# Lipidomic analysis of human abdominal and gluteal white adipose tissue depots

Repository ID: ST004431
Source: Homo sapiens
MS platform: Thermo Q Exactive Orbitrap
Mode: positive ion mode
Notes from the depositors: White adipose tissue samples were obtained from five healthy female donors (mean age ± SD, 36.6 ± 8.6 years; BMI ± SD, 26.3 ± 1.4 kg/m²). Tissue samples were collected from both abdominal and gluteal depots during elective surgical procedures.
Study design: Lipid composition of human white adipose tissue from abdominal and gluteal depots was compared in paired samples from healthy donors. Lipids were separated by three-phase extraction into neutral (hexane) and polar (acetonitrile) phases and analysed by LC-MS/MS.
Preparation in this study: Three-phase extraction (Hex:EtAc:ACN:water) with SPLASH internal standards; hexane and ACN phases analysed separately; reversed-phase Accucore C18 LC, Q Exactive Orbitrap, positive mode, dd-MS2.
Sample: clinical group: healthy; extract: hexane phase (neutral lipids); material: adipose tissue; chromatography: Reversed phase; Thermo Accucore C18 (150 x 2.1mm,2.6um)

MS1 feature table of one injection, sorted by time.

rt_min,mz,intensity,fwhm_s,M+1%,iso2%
12.76,257.100,6.3e4,16,-,-
12.81,649.518,1.9e5,13,-,-
12.81,717.566,1.5e5,19,-,-
12.81,426.843,7.7e4,48,-,-
12.85,795.612,4.7e5,16,51,-
12.85,644.563,3.1e5,19,44,-
12.85,712.609,2.5e5,99,52,-
12.90,790.657,7.5e5,19,53,-
12.90,765.645,3.8e5,40,-,-
12.90,577.481,2.3e5,11,-,-
12.90,573.851,1.4e5,72,-,-
12.90,722.594,9.4e4,61,-,-
12.90,301.901,7.6e4,51,-,-
12.90,284.911,7.4e4,27,-,-
12.94,419.353,1.3e6,13,29,-
12.94,531.479,1.1e6,13,45,-
12.94,562.521,5.8e5,16,35,-
12.94,662.573,4.1e5,13,-,-
12.94,714.589,3.2e5,13,-,-
12.94,614.536,2.5e5,19,51,-
12.94,704.583,2.5e5,19,42,-
12.94,618.546,1.6e5,13,-,-
12.94,640.554,1.3e5,38,-,-
12.94,619.492,1.3e5,16,-,-
12.94,370.296,1.2e5,272,-,-
12.94,709.543,1.1e5,16,-,-
12.94,358.151,1.0e5,155,-,-
12.94,455.314,9.0e4,75,-,-
12.94,741.643,8.6e4,32,-,-
12.94,469.394,8.5e4,53,-,-
12.94,412.854,8.4e4,64,-,-
12.94,385.874,8.0e4,64,-,-
12.94,395.289,7.7e4,32,-,-
12.94,391.108,7.7e4,38,-,-
12.99,279.180,1.1e5,99,-,-
12.99,702.865,9.7e4,144,-,-
12.99,415.107,9.0e4,149,-,-
12.99,490.870,8.7e4,59,-,-
12.99,725.521,8.6e4,30,-,-
12.99,461.830,8.5e4,45,-,-
12.99,377.327,8.2e4,141,-,-
12.99,536.167,8.1e4,48,-,-
12.99,495.835,8.1e4,16,-,-
12.99,259.191,8.1e4,37,-,-
12.99,919.817,7.5e4,45,-,-
12.99,325.201,6.9e4,45,-,-
13.03,441.299,3.7e5,181,-,-
13.03,553.415,3.1e5,356,-,-
13.03,427.847,9.4e4,64,-,-
13.03,385.155,9.1e4,64,-,-
13.03,333.300,8.9e4,77,-,-
13.03,373.296,8.8e4,69,-,-
13.03,328.358,7.8e4,24,-,-
13.03,476.308,7.1e4,22,-,-
13.03,252.998,6.5e4,29,-,-
13.07,666.568,1.0e5,19,-,-
13.07,728.606,1.0e5,27,-,-
13.07,307.857,7.8e4,45,-,-
13.12,591.398,3.2e5,11,-,-
13.12,530.516,1.4e5,11,-,-
13.12,349.061,9.5e4,61,-,-
13.16,896.713,1.6e5,11,-,-
13.16,901.669,1.1e5,11,-,-
13.16,479.263,9.2e4,51,-,-
13.16,546.832,8.6e4,67,-,-
13.16,709.826,7.8e4,16,-,-
13.16,668.548,7.5e4,14,-,-
13.21,301.142,8.8e5,179,18,-
13.21,335.126,6.7e5,179,25,-
13.21,425.216,2.0e5,184,-,-
13.21,396.907,7.8e4,56,-,-
13.25,393.299,5.2e5,179,-,-
13.30,646.577,3.0e5,13,-,-
13.30,651.533,2.5e5,13,-,-
13.30,372.137,1.2e5,128,-,-
13.30,488.359,1.1e5,318,-,-
13.30,411.120,8.9e4,61,-,-
13.30,571.461,8.7e4,21,-,-
13.34,596.610,2.7e5,11,-,-
13.34,698.593,2.6e5,35,-,-
13.34,818.189,2.0e5,16,82,58
13.34,703.547,2.0e5,13,-,-
13.34,742.620,1.4e5,27,-,-
13.34,852.796,1.3e5,302,-,-
13.39,666.604,1.2e6,11,46,-
13.39,603.536,1.1e6,11,47,-
13.39,687.535,1.1e6,11,41,-
13.39,682.579,8.1e5,11,-,-
13.39,711.515,7.2e5,13,50,-
13.39,621.546,4.2e5,11,-,-
13.39,729.584,4.2e5,11,-,-
13.39,549.415,3.2e5,351,31,-
13.39,778.656,2.7e5,237,-,-
13.39,703.510,2.3e5,13,-,-
13.39,756.636,1.9e5,27,-,-
13.39,656.583,1.5e5,22,-,-
13.39,392.265,1.2e5,224,-,-
13.39,549.489,1.1e5,40,-,-
13.39,414.184,9.6e4,22,-,-
13.39,573.492,8.5e4,21,-,-
13.39,319.285,8.0e4,104,-,-
13.43,829.654,1.5e5,19,-,-
13.43,785.627,1.5e5,29,-,-
13.43,782.650,1.4e5,88,-,-
13.43,757.594,1.3e5,13,-,-
13.43,364.343,9.5e4,264,-,-
13.43,880.755,7.6e4,16,-,-
13.48,577.519,1.5e6,13,46,-
13.48,313.274,1.3e6,16,21,-
13.48,685.499,1.3e6,13,40,-
13.48,656.562,1.0e6,13,-,-
13.48,664.587,6.1e5,16,41,-
13.48,595.531,5.2e5,13,-,-
13.48,702.490,3.6e5,13,-,-
13.48,675.471,3.5e5,11,-,-
13.48,683.502,2.9e5,11,-,-
13.48,753.487,2.7e5,11,-,-
13.48,649.481,2.6e5,24,-,-
13.48,1007.789,1.6e5,11,-,-
13.48,326.233,1.3e5,307,-,-
13.48,300.202,1.1e5,270,-,-
13.48,522.386,1.0e5,21,-,-
13.48,268.199,1.0e5,491,-,-
13.48,253.180,1.0e5,195,-,-
13.48,809.629,9.7e4,19,-,-
13.48,266.173,9.2e4,93,-,-
13.48,307.191,8.7e4,205,-,-
13.52,661.520,1.5e6,11,44,-
13.52,660.527,6.7e5,19,-,-
13.52,703.569,5.2e5,11,-,-
13.52,698.613,4.1e5,11,-,-
13.52,813.658,2.2e5,13,-,-
13.52,529.462,1.8e5,13,-,-
13.52,676.500,1.6e5,35,-,-
13.52,783.612,1.5e5,29,-,-
13.52,298.246,1.0e5,181,-,-
13.52,289.274,8.0e4,59,-,-
13.57,285.335,8.5e4,75,-,-
13.57,490.427,8.0e4,38,-,-
13.61,551.504,1.5e5,19,-,-
13.61,717.564,9.0e4,13,-,-
13.65,586.542,8.1e5,16,-,-
13.65,633.508,6.7e5,27,40,-
13.65,607.471,2.7e5,13,-,-
13.65,429.261,9.0e4,56,-,-
13.70,811.644,1.7e5,61,-,-
13.70,422.327,1.4e5,312,-,-
13.70,290.867,1.0e5,83,-,-
13.70,722.594,7.9e4,19,-,-
13.74,685.539,1.4e6,27,48,-
13.74,996.311,3.1e5,11,84,81
13.74,936.824,2.9e5,11,-,-
13.74,508.510,2.7e5,11,-,-
13.74,630.620,2.5e5,19,39,-
13.79,708.614,9.5e5,19,53,-
13.79,313.144,8.5e5,402,20,-
13.79,371.316,8.5e5,343,21,-
13.79,272.259,8.5e5,446,16,-
13.79,378.249,8.4e5,230,21,-
13.79,411.399,6.6e5,13,-,-
13.79,362.226,6.0e5,70,-,-
13.79,419.316,5.9e5,48,25,-
13.79,369.126,5.5e5,418,22,-
13.79,428.426,5.1e5,13,-,-
13.79,701.513,4.7e5,21,44,30
13.79,806.688,4.6e5,19,50,-
13.79,780.672,4.6e5,16,51,-
13.79,259.154,3.5e5,238,-,-
13.79,343.296,3.3e5,59,-,-
13.79,904.831,3.1e5,737,49,-
13.79,341.306,2.6e5,208,-,-
13.79,694.599,2.0e5,16,-,-
13.79,637.306,1.8e5,62,-,-
13.79,779.660,1.6e5,131,-,-
13.79,926.747,1.6e5,19,-,-
13.79,877.737,1.5e5,59,-,-
13.79,804.672,1.5e5,43,-,-
13.79,337.274,1.4e5,16,-,-
13.79,901.807,1.4e5,362,-,-
13.79,698.593,1.3e5,78,-,-
13.79,730.598,1.3e5,27,-,-
13.79,433.332,1.3e5,147,-,-
13.79,388.343,1.2e5,248,-,-
13.79,674.413,1.1e5,294,-,-
13.79,818.689,1.1e5,11,-,-
13.79,425.365,8.7e4,32,-,-
13.79,377.327,8.3e4,27,-,-
13.83,646.615,1.1e6,11,43,-
13.83,626.573,6.6e5,13,45,-
13.83,251.047,5.1e5,404,-,-
13.83,642.568,4.2e5,13,43,-
13.83,832.704,3.7e5,19,58,-
13.83,631.529,3.5e5,13,46,-
13.83,726.625,2.9e5,40,45,-
13.83,754.655,1.8e5,182,-,-
13.83,850.717,1.7e5,40,-,-
13.83,655.336,1.6e5,99,-,-
13.83,573.492,1.3e5,11,-,-
13.83,257.190,1.2e5,246,-,-
13.83,371.327,1.1e5,13,-,-
